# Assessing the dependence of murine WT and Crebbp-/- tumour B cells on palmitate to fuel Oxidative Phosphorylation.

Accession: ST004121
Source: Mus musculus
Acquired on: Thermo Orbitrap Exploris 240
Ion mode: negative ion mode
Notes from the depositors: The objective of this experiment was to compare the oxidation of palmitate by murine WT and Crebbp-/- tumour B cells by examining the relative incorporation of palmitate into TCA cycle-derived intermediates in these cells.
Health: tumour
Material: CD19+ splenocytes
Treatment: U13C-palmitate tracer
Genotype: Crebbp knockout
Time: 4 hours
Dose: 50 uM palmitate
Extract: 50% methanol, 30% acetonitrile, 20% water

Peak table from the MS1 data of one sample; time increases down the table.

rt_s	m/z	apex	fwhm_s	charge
174	165.021	9.6e4	44	-
174	179.035	7.4e4	11	-
174	125.036	3.8e4	29	-
175	207.066	5.4e4	15	-
175	167.108	3.9e4	41	-
177	654.238	4.8e4	60	-
178	134.061	5.8e4	10	-
179	239.060	5.1e4	224	-
179	159.030	3.8e4	36	-
180	155.002	4.3e4	9	-
181	159.066	3.1e5	6	-
181	165.058	1.2e5	24	-
182	110.976	6.3e4	8	-
183	272.019	1.0e5	60	-
183	207.087	6.2e4	10	-
185	290.029	8.5e4	66	-
185	395.090	5.5e4	57	-
185	122.968	3.8e4	83	-
186	399.124	6.5e4	68	-
186	356.101	3.7e4	59	-
186	312.011	6.3e4	63	-
186	220.936	5.2e4	170	-
186	180.034	4.2e4	17	-
187	166.050	7.7e4	45	-
187	262.145	4.4e4	70	-
188	168.025	5.1e5	5	-
188	163.015	3.7e4	182	-
191	377.106	6.4e4	11	-
191	358.142	3.7e4	62	-
192	170.020	4.7e4	9	-
194	379.112	4.5e4	6	-
196	195.906	5.3e4	27	-
197	106.041	1.4e5	7	-
198	332.065	4.1e4	181	-
200	91.031	3.7e4	5	-
200	165.058	1.2e5	18	-
201	152.072	3.8e4	50	-
203	170.997	7.0e5	55	-
203	181.051	6.2e5	11	1
203	196.028	9.5e4	11	-
